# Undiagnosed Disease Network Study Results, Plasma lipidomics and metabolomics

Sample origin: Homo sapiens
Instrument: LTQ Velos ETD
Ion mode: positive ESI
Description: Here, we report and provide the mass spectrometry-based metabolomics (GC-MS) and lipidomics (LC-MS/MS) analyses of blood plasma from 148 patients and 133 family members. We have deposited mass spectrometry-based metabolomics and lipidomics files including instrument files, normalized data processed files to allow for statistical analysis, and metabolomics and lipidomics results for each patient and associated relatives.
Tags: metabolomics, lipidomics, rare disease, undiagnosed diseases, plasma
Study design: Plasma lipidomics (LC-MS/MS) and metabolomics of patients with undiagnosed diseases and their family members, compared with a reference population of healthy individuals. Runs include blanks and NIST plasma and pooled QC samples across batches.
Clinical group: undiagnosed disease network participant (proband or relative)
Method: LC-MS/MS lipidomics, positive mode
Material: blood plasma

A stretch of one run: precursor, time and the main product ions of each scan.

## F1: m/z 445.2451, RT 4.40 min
[203.1208]=3
[311.2184]=4
[315.1376]=5
[325.2711]=3
[333.2125]=9
[341.1213]=6
[362.9713]=4
[385.0760]=26
[387.0377]=13
[391.3909]=8
[399.4722]=6
[409.3759]=22
[427.3255]=64
[428.9433]=100
[436.7285]=4

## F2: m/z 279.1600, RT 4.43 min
[149.0231]=100
[279.1572]=3

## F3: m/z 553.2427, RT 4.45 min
[111.9377]=4
[121.8310]=5
[142.1587]=4
[146.9190]=4
[164.9218]=6
[167.1985]=5
[180.0639]=4
[259.8580]=4
[261.1982]=4
[266.3340]=5
[311.8206]=4
[369.1801]=15
[374.8657]=4
[409.2350]=5
[423.3418]=4
[439.1284]=33
[495.1906]=100

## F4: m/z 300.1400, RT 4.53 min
[106.0064]=7
[113.1268]=3
[154.1778]=6
[155.1672]=5
[166.2000]=4
[174.1926]=7
[175.2198]=7
[189.0876]=4
[193.1800]=10
[197.1411]=6
[199.0455]=4
[207.1191]=3
[216.2300]=20
[234.0491]=13
[240.2130]=38
[246.1118]=4
[250.1402]=71
[250.7496]=8
[254.2317]=9
[255.7727]=5
[258.9781]=28
[268.0711]=12
[272.3017]=14
[282.2596]=24
[283.2216]=100

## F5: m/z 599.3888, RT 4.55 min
[166.1634]=5
[184.1181]=54
[216.0703]=25
[298.1882]=100
[302.2250]=8
[385.2315]=20
[459.2099]=5
[467.3508]=16
[499.2850]=45
[539.3009]=4
[541.0186]=6
[581.3799]=4

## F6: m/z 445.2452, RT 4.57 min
[197.1774]=3
[202.9383]=3
[275.3116]=5
[281.1405]=4
[315.2779]=5
[333.0681]=15
[341.0438]=5
[359.0451]=3
[363.0754]=9
[368.3098]=3
[385.3600]=7
[387.0615]=12
[399.3714]=5
[402.4531]=4
[403.2087]=6
[409.3579]=27
[417.7880]=4
[426.3666]=9
[427.3552]=67
[429.0577]=100
[429.7913]=9
[436.1519]=7

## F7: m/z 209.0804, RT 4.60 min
[149.0180]=100
[167.0140]=52
[191.0321]=84

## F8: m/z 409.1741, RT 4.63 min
[89.0639]=5
[133.0879]=6
[171.1821]=3
[177.1155]=5
[190.1803]=3
[199.0209]=4
[203.2207]=4
[207.1820]=4
[215.2009]=12
[237.0918]=3
[256.9581]=5
[265.2239]=6
[273.1660]=4
[275.2133]=4
[279.0414]=7
[283.3310]=26
[293.1134]=3
[297.2863]=4
[321.3671]=8
[326.9522]=11
[335.3208]=6
[349.0232]=30
[351.0439]=21
[365.1680]=13
[366.3857]=10
[372.6817]=5
[373.3950]=18
[377.3018]=6
[379.1573]=6
[383.2412]=5
[390.4787]=27
[391.2405]=100
[392.2777]=11
[395.3536]=3

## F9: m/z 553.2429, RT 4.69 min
[283.2177]=3
[295.1899]=4
[324.3235]=3
[371.2768]=4
[377.1329]=5
[380.7731]=4
[389.2978]=4
[405.4387]=5
[409.2303]=4
[435.0783]=13
[436.9852]=5
[466.9124]=3
[467.8287]=8
[468.8275]=10
[470.7619]=13
[472.0252]=4
[490.2108]=7
[492.8161]=21
[493.7434]=8
[495.1417]=100
[496.0834]=5
[508.6936]=7
[515.1340]=5
[516.3264]=4
[517.2673]=21
[524.6539]=6
[534.4397]=11
[535.3483]=74
[536.2609]=16
[537.3015]=8
[544.3996]=12

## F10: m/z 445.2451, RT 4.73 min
[220.9156]=4
[289.2785]=4
[307.0982]=4
[315.2561]=5
[317.1145]=3
[329.3196]=4
[333.1337]=15
[341.2355]=5
[360.8853]=5
[362.9769]=9
[371.3348]=3
[385.3771]=20
[387.0030]=26
[388.1779]=4
[389.3181]=6
[391.4312]=3
[399.3123]=13
[401.0369]=11
[403.3273]=3
[409.2286]=32
[427.1466]=93
[428.3184]=15
[429.0668]=100
[436.9243]=8

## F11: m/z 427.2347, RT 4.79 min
[129.1104]=3
[185.1303]=73
[203.1868]=14
[269.1958]=20
[287.1677]=4
[297.3165]=17
[315.1954]=100
[341.9598]=3
[345.1078]=7
[367.1672]=8
[391.3894]=8
[409.3342]=44
[410.3304]=29

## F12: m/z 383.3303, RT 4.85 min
[81.0547]=8
[121.1014]=3
[137.0281]=6
[147.1570]=5
[155.0452]=4
[157.1832]=11
[163.1269]=14
[175.1523]=6
[183.1668]=4
[185.1997]=4
[197.0934]=6
[205.1690]=3
[211.2255]=7
[239.2002]=4
[241.2095]=3
[243.2851]=4
[245.3006]=7
[247.2568]=19
[253.2654]=9
[257.1329]=9
[271.3081]=11
[285.2458]=5
[295.0905]=4
[301.0876]=5
[309.2623]=7
[322.9427]=12
[324.1051]=6
[324.9887]=8
[337.3094]=4
[340.0123]=4
[341.1444]=5
[347.0131]=5
[351.3274]=5
[355.3372]=7
[365.2856]=100
[366.3620]=30

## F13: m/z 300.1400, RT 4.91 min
[168.1644]=6
[175.0589]=9
[200.0446]=3
[217.0920]=4
[221.9377]=5
[236.2963]=3
[237.1719]=4
[239.9190]=20
[242.1230]=4
[243.1475]=12
[244.3101]=3
[249.9977]=7
[254.1770]=3
[255.8686]=4
[259.0161]=14
[277.1969]=4
[282.2909]=59
[283.2264]=100

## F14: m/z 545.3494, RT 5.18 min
[201.0259]=8
[211.0322]=10
[245.0717]=9
[252.8889]=9
[307.2976]=9
[321.1074]=8
[321.7593]=8
[323.3187]=9
[344.9207]=6
[361.3520]=10
[369.0013]=13
[375.3576]=5
[377.3677]=10
[385.3451]=9
[389.0621]=7
[395.7692]=7
[417.2176]=7
[425.2350]=5
[441.7907]=8
[463.3420]=8
[469.3335]=10
[471.3621]=17
[483.9709]=6
[485.0774]=66
[487.1029]=44
[489.2237]=13
[499.4196]=7
[501.0903]=6
[502.2796]=7
[510.3765]=7
[518.9387]=9
[526.5289]=23
[527.4690]=100
[528.6664]=12
[536.2425]=74
[536.9329]=6

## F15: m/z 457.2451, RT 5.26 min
[156.1566]=27
[199.0138]=4
[251.1588]=4
[299.1409]=3
[325.0535]=4
[327.3033]=4
[329.3366]=4
[335.1828]=3
[338.9955]=4
[341.3805]=4
[343.2364]=20
[356.8703]=3
[372.0396]=6
[373.0821]=4
[375.0850]=10
[397.1394]=16
[399.0948]=24
[410.3348]=25
[411.3111]=13
[412.9599]=8
[415.1603]=3
[416.1612]=8
[421.3346]=4
[429.4863]=4
[438.4851]=19
[439.3488]=100
[440.2876]=7

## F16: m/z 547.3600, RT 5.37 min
[262.2040]=4
[291.1957]=5
[362.3757]=4
[371.1492]=6
[385.0287]=3
[399.7001]=4
[427.0412]=3
[431.4342]=3
[433.3218]=5
[455.2732]=3
[464.9992]=4
[487.0797]=18
[488.1111]=4
[489.1078]=6
[499.5031]=7
[503.1111]=7
[511.4080]=6
[528.5664]=24
[529.4384]=100
[530.3748]=100
[531.0277]=3
[538.4077]=12
[541.0480]=6

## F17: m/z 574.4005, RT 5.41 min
[252.2094]=6
[336.1460]=7
[367.2342]=6
[385.2689]=9
[396.1164]=6
[415.1291]=8
[420.1300]=6
[439.4117]=6
[441.2982]=7
[447.1474]=8
[453.7608]=19
[455.1999]=6
[459.2988]=8
[468.2473]=7
[487.5956]=8
[488.3740]=21
[489.1878]=10
[491.0277]=7
[492.3673]=11
[493.1559]=8
[499.1050]=9
[503.0580]=9
[514.2410]=37
[515.0883]=20
[516.1038]=13
[516.9784]=17
[529.4589]=16
[530.4956]=19
[531.2716]=7
[538.0100]=8
[539.3035]=6
[555.6154]=45
[556.4928]=100
[557.3561]=44
[565.2060]=18
[566.1597]=27

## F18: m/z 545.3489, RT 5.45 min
[240.8585]=4
[278.2055]=5
[345.2744]=6
[360.3232]=8
[387.0183]=8
[411.1435]=14
[419.1424]=12
[426.8905]=5
[431.2816]=9
[451.5486]=7
[459.2241]=9
[460.8200]=6
[462.6979]=5
[471.4197]=12
[481.4424]=4
[485.1076]=52
[487.1763]=23
[487.8547]=3
[488.7701]=9
[491.4549]=17
[501.4723]=20
[506.9709]=27
[514.9742]=9
[518.9926]=5
[526.3265]=18
[527.3088]=100
[528.3796]=7
[545.3487]=87

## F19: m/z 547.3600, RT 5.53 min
[371.2249]=7
[475.4028]=3
[487.2111]=8
[489.3801]=3
[502.9674]=5
[528.6873]=29
[529.4634]=100
[530.4238]=99
[538.2526]=8
[538.9636]=4

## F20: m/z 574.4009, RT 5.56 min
[133.0231]=4
[252.2735]=6
[280.3064]=7
[292.1977]=6
[367.2328]=6
[371.2417]=5
[403.1783]=5
[430.1451]=5
[447.3852]=5
[455.2044]=7
[467.3363]=6
[473.0748]=6
[481.2513]=12
[487.4711]=25
[488.4108]=31
[492.4695]=17
[493.3487]=6
[498.6635]=8
[511.3477]=8
[513.3292]=11
[514.1578]=24
[515.0993]=13
[516.1550]=11
[516.8401]=9
[529.4940]=6
[530.1926]=8
[530.8535]=7
[533.4324]=6
[537.3268]=6
[538.3676]=6
[539.3520]=13
[542.7697]=7
[555.5764]=41
[556.4370]=100
[557.3504]=48
[565.7701]=12

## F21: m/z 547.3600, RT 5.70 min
[371.2573]=4
[373.3235]=3
[403.2107]=3
[464.8734]=3
[475.0901]=4
[487.1742]=11
[489.3124]=5
[511.4337]=5
[528.6060]=19
[529.3864]=100
[530.2874]=90
[538.1923]=31
[538.9620]=13

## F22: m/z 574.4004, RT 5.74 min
[252.1892]=3
[291.1999]=4
[385.3583]=3
[447.2172]=4
[455.2725]=5
[485.3388]=4
[487.3056]=5
[488.2487]=12
[493.1999]=3
[511.2930]=3
[513.4137]=5
[514.1692]=8
[515.0381]=4
[516.1467]=5
[517.0938]=4
[520.4684]=4
[528.7374]=3
[529.4511]=4
[530.2595]=6
[537.9001]=5
[538.6735]=4
[539.4896]=4
[555.4048]=27
[556.4716]=100
[557.3932]=35
[565.2277]=9
[574.4083]=34

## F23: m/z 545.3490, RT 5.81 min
[341.2315]=100
[385.2762]=31
[389.3502]=76
[405.2895]=81
[442.1777]=25
[445.1544]=21
[471.0250]=19
[485.3196]=30
[489.1917]=50
[501.3584]=31
[503.0918]=28
[507.1627]=42
[526.5494]=96
[527.4415]=65
[528.1956]=25
[545.3508]=97

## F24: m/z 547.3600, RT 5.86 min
[371.1436]=7
[403.3158]=4
[455.2829]=7
[487.1624]=11
[488.4173]=4
[503.2545]=5
[511.5101]=4
[528.7170]=37
[529.4504]=89
[530.3867]=100
[538.2442]=59
[538.9993]=15

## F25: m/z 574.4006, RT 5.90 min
[264.1708]=6
[280.1985]=5
[336.4177]=6
[368.2679]=6
[377.0318]=14
[378.1787]=17
[385.3139]=9
[386.2613]=6
[389.2144]=6
[423.4073]=7
[441.5402]=8
[443.5188]=5
[444.4341]=5
[455.1313]=7
[477.1946]=5
[487.2408]=8
[488.2020]=39
[490.4321]=7
[492.4535]=10
[497.5667]=6
[499.3415]=6
[511.3297]=11
[514.3230]=25
[515.2506]=12
[516.1238]=10
[517.2954]=9
[519.5298]=6
[529.3590]=15
[530.1539]=6
[537.3297]=9
[538.4802]=23
[539.3091]=12
[555.4946]=49
[556.5078]=100
[557.4121]=38
[565.6890]=12

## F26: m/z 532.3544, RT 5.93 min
[431.1985]=26
[487.2596]=100
[515.3585]=54

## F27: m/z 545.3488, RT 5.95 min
[240.0644]=8
[308.2655]=14
[311.3862]=89
[317.1053]=39
[357.1050]=16
[370.3773]=5
[387.2657]=39
[411.3612]=17
[439.4248]=9
[449.3517]=12
[458.5614]=39
[469.2170]=11
[485.1851]=19
[489.2833]=43
[503.0102]=26
[526.4766]=100
[527.3983]=44
[528.1863]=16

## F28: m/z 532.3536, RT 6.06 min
[319.1088]=4
[375.1714]=100
[431.2337]=86
[487.2964]=30
[532.3544]=6

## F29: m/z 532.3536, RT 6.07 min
[431.2632]=23
[487.2818]=100

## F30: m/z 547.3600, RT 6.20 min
[487.2107]=7
[489.2541]=3
[490.3438]=4
[495.6773]=3
[511.3894]=4
[528.7126]=12
[529.4208]=34
[530.3558]=100
[536.4756]=3
[538.5479]=4

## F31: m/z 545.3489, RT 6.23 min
[96.8602]=5
[104.1065]=7
[161.1900]=5
[184.0730]=100
[185.0765]=15
[371.3034]=6

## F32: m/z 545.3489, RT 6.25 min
[184.0521]=57
[185.1804]=8
[255.2184]=3
[301.3278]=3
[317.1233]=4
[345.2568]=5
[357.3010]=5
[385.1525]=4
[387.3310]=3
[407.3668]=4
[433.0613]=4
[463.1652]=4
[481.0868]=3
[483.4052]=5
[485.0603]=23
[487.3406]=11
[491.4492]=3
[501.1110]=9
[503.8489]=8
[509.3347]=9
[526.3948]=42
[527.3633]=100
[528.2933]=18
[536.2682]=5
[545.3508]=61

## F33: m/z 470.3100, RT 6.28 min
[104.1066]=44
[105.1097]=13
[133.0863]=4
[184.0730]=100
[185.0766]=48
[186.0773]=38
[329.1712]=21
[385.1777]=16
[451.2961]=4
[452.3028]=14

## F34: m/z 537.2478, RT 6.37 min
[197.1232]=4
[255.1477]=6
[281.2977]=11
[282.0723]=8
[297.2411]=3
[299.2170]=4
[312.2142]=3
[313.2285]=4
[319.3899]=3
[327.1494]=4
[339.3047]=12
[340.2646]=21
[341.1371]=6
[361.1661]=11
[371.2277]=4
[375.2632]=4
[379.2008]=7
[385.3157]=5
[399.3535]=7
[407.3502]=4
[409.1283]=6
[437.0593]=8
[455.0518]=8
[473.2065]=4
[477.1070]=24
[479.1329]=72
[494.2183]=5
[500.1792]=3
[501.4012]=21
[504.1429]=36
[505.3753]=4
[518.4098]=26
[519.3688]=100
[520.1011]=85
[527.7602]=27
[528.4963]=37

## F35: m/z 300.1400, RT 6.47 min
[83.1007]=5
[124.0271]=13
[128.0040]=15
[135.1248]=8
[153.1863]=11
[167.1189]=9
[171.0236]=5
[197.0708]=4
[226.2754]=16
[238.1657]=5
[239.8278]=82
[255.2362]=16
[258.2270]=24
[264.1685]=23
[265.0531]=6
[282.2980]=100
[283.2510]=91

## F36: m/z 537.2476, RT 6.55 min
[255.1922]=4
[256.2361]=4
[281.0284]=6
[361.3159]=3
[477.2413]=3
[479.2417]=100
[501.3714]=8
[504.1013]=7
[518.6940]=11
[519.4719]=62
[520.3038]=22
[527.9568]=12
[528.8185]=4

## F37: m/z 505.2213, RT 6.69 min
[319.2691]=3
[342.1808]=3
[362.3702]=4
[363.3592]=6
[364.2986]=6
[385.4161]=4
[390.2666]=4
[407.2587]=24
[408.3135]=4
[445.2547]=34
[446.3082]=8
[447.3188]=3
[459.4777]=5
[467.2454]=5
[468.3878]=19
[469.3861]=25
[486.3184]=44
[487.3632]=100
[488.3333]=12

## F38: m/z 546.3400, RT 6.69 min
[104.1067]=42
[105.1099]=12
[184.0732]=100
[185.0767]=35
[186.0774]=22
[528.3354]=10
[546.3472]=30

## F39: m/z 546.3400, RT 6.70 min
[184.0425]=25
[185.0275]=8
[527.3277]=100
[528.2767]=40
[529.3248]=4

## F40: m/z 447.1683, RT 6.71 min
[159.1141]=6
[177.0003]=8
[215.2175]=14
[216.1531]=5
[223.0045]=21
[224.0114]=5
[241.0111]=7
[259.0219]=35
[260.1345]=4
[271.2616]=4
[272.2289]=6
[279.1157]=25
[280.2171]=8
[335.0680]=45
[336.1066]=26
[391.0908]=100
[392.1657]=36
[411.3660]=4
[412.3255]=4
[429.3497]=11
[430.4079]=6
